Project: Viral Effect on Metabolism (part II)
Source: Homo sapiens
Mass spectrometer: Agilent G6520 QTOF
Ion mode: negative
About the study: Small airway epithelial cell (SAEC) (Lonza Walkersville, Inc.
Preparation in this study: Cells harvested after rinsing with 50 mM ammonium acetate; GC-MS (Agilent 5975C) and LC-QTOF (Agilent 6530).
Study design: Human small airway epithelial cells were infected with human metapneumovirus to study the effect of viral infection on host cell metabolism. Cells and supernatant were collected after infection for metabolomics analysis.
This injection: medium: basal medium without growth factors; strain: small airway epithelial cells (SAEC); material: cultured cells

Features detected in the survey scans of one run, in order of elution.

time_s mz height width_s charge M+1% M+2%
144 814.560 3.6e3 5 1 51 -
144 808.608 3.3e3 7 - - -
144 409.309 2.6e3 4 - - -
144 739.524 2.5e3 14 - - -
144 810.676 2.1e3 4 1 54 -
144 618.483 1.9e3 14 - - -
144 388.153 1.6e3 12 - - -
144 643.450 1.5e3 10 - - -
144 669.447 1.5e3 12 - - -
144 840.574 1.4e3 6 - - -
144 809.622 1.3e3 6 - - -
144 419.251 1.2e3 7 - - -
145 734.535 3.6e3 5 1 68 109
145 687.536 2.1e3 10 - - -
145 482.324 1.5e3 4 - - -
145 354.853 1.3e3 22 - - -
145 542.344 1.2e3 4 - - -
146 554.341 3.6e3 4 1 33 -
146 582.362 2.0e3 4 - - -
146 556.324 2.0e3 4 - - -
146 129.091 1.8e3 47 - - -
146 796.573 1.6e3 7 - - -
146 580.359 1.5e3 4 - - -
147 433.294 2.5e3 14 - - -
147 296.081 1.8e3 10 - - -
147 581.364 1.7e3 6 - - -
148 774.544 3.4e3 13 1 71 -
148 356.102 2.7e3 8 - - -
148 894.943 2.1e3 6 - - -
148 407.276 1.8e3 25 1 30 -
148 180.991 1.4e3 6 - - -
148 212.074 1.2e3 46 - - -
148 447.271 1.2e3 56 - - -
149 844.946 2.8e3 8 - - -
151 772.541 1.3e3 7 - - -
152 762.532 1.5e3 4 - - -
152 388.815 1.5e3 32 - - -
153 736.506 1.2e3 14 - - -
154 670.479 3.4e3 10 1 45 -
154 289.073 1.3e3 36 - - -
154 194.940 1.2e3 24 - - -
155 116.963 1.7e3 63 - - -
155 180.994 1.5e3 8 - - -
156 247.059 3.2e3 12 - - -
156 176.984 1.7e3 23 - - -
156 171.102 1.3e3 20 - - -
157 644.465 3.5e3 9 1 39 -
157 660.461 2.8e3 10 1 55 -
157 646.475 1.4e3 10 - - -
157 662.470 1.2e3 10 1 56 -
158 730.559 1.7e3 20 1 37 -
158 221.079 1.5e3 5 - - -
158 732.517 1.2e3 10 1 55 -
158 352.856 1.2e3 18 - - -
158 117.000 1.2e3 10 - - -
159 844.946 2.7e3 32 - - -
159 477.324 2.4e3 7 - - -
159 491.337 1.3e3 8 - - -
159 790.554 1.2e3 14 - - -
160 449.288 1.9e3 9 - - -
160 271.027 1.3e3 12 - - -
161 794.949 3.7e3 12 1 17 -
161 153.018 1.5e3 31 - - -
161 263.045 1.2e3 32 - - -
161 315.253 1.2e3 42 - - -
162 744.952 3.3e3 12 1 25 -
162 756.581 1.5e3 7 - - -
163 353.049 3.8e3 6 - - -
163 780.585 1.9e3 12 1 58 -
163 435.278 1.6e3 9 1 42 -
164 430.973 3.0e3 40 - - -
164 816.571 1.2e3 48 - - -
165 694.955 3.1e3 11 - - -
165 194.059 1.4e3 10 - - -
165 255.027 1.3e3 15 - - -
165 221.018 1.3e3 25 - - -
165 580.962 1.3e3 17 - - -
165 237.090 1.2e3 11 - - -
165 547.167 1.2e3 19 - - -
165 400.118 1.2e3 9 - - -
166 531.288 1.3e3 7 - - -
166 347.009 1.3e3 42 - - -
167 644.958 3.4e3 13 - - -
167 564.399 2.7e3 8 1 36 -
167 590.406 1.3e3 7 - - -
168 659.506 1.6e3 8 - - -
168 687.490 1.4e3 10 - - -
169 820.529 2.7e3 10 - - -
169 562.383 2.2e3 10 - - -
169 528.274 1.5e3 8 - - -
169 504.276 1.5e3 8 - - -
169 818.565 1.3e3 15 - - -
170 594.962 2.6e3 33 1 29 -
170 530.965 1.6e3 40 - - -
171 817.509 1.8e3 7 - - -
172 791.496 1.6e3 8 - - -
172 761.542 1.4e3 6 1 57 -
172 787.542 1.3e3 6 - - -
173 544.965 2.6e3 31 - - -
173 759.519 2.2e3 10 1 45 -
173 785.524 1.5e3 8 - - -
173 765.483 1.4e3 10 - - -
173 165.022 1.3e3 10 - - -
174 480.970 2.1e3 34 - - -
174 365.251 1.5e3 7 - - -
174 811.492 1.3e3 5 - - -
174 534.350 1.2e3 10 - - -
175 715.471 2.5e3 7 - - -
175 765.473 1.4e3 12 - - -
175 153.015 1.2e3 12 - - -
176 530.319 3.1e3 10 - - -
176 220.064 1.6e3 17 - - -
176 282.251 1.3e3 28 - - -
177 527.314 1.6e3 7 - - -
177 790.554 1.3e3 31 - - -
178 494.969 2.5e3 35 - - -
178 176.984 1.8e3 44 - - -
178 483.298 1.7e3 10 - - -
178 528.310 1.4e3 8 - - -
178 212.070 1.2e3 10 - - -
179 330.980 3.2e3 50 - - -
179 439.280 2.3e3 6 - - -
179 469.283 1.9e3 10 - - -
179 526.288 1.5e3 14 - - -
179 125.018 1.4e3 37 - - -
179 287.095 1.3e3 10 - - -
179 271.028 1.3e3 13 - - -
179 529.306 1.2e3 6 - - -
180 425.254 3.4e3 9 1 28 -
180 380.976 3.1e3 43 - - -
180 513.304 1.5e3 9 - - -
180 275.053 1.3e3 21 - - -
181 499.286 1.2e3 14 - - -
182 444.971 2.4e3 42 - - -
182 391.249 2.4e3 9 1 36 -
182 411.242 1.8e3 9 - - -
182 291.101 1.8e3 12 - - -
182 221.021 1.5e3 26 - - -
182 132.013 1.3e3 63 - - -
183 130.063 2.9e3 29 - - -
183 377.233 2.7e3 8 - - -
183 127.003 1.4e3 8 - - -
183 455.266 1.3e3 9 - - -
184 394.975 2.5e3 50 - - -
184 485.278 1.6e3 13 - - -
184 458.264 1.3e3 14 - - -
185 323.191 3.8e3 5 - - -
185 368.978 1.8e3 8 - - -
186 397.226 3.4e3 10 1 31 -
186 441.253 2.1e3 10 - - -
186 165.020 1.4e3 15 - - -
186 220.067 1.2e3 10 - - -
187 474.263 2.2e3 18 - - -
187 181.066 1.5e3 44 - - -
188 363.220 3.5e3 9 - - -
188 344.982 1.9e3 52 - - -
188 345.090 1.5e3 21 - - -
188 233.001 1.4e3 33 - - -
189 421.405 1.6e3 7 - - -
189 261.058 1.6e3 74 - - -
189 377.086 1.4e3 27 - - -
190 257.046 1.9e3 61 - - -
190 255.030 1.3e3 21 - - -
190 345.087 1.3e3 15 - - -
190 153.017 1.3e3 30 - - -
191 201.037 2.3e3 54 - - -
191 287.100 1.6e3 27 - - -
191 174.059 1.3e3 22 - - -
192 818.582 1.5e3 28 - - -
194 335.190 3.4e3 9 - - -
194 274.053 1.8e3 34 - - -
194 448.261 1.3e3 51 - - -
194 381.369 1.2e3 10 - - -
194 347.011 1.2e3 37 - - -
194 412.129 1.2e3 11 - - -
195 400.200 2.7e3 12 1 31 -
195 581.367 1.5e3 59 - - -
195 294.985 1.2e3 22 - - -
195 401.117 1.2e3 11 - - -
196 291.101 1.8e3 28 - - -
196 152.042 1.4e3 66 - - -
196 125.021 1.3e3 10 - - -
196 218.035 1.3e3 67 - - -
196 289.072 1.2e3 26 - - -
197 237.091 1.5e3 31 - - -
197 195.044 1.4e3 16 - - -
197 391.356 1.3e3 9 - - -
198 460.241 3.4e3 11 - - -
199 183.012 3.7e3 22 1 17 -
199 365.263 1.5e3 15 - - -
199 192.070 1.5e3 34 - - -
199 303.200 1.2e3 9 - - -
199 255.026 1.2e3 13 - - -
200 341.269 2.6e3 11 1 36 -
200 271.028 1.3e3 14 - - -
200 447.257 1.2e3 11 - - -
201 216.036 3.3e3 76 - - -
201 314.163 1.2e3 8 - - -
202 446.226 3.2e3 12 - - -
202 61.989 2.1e3 33 - - -
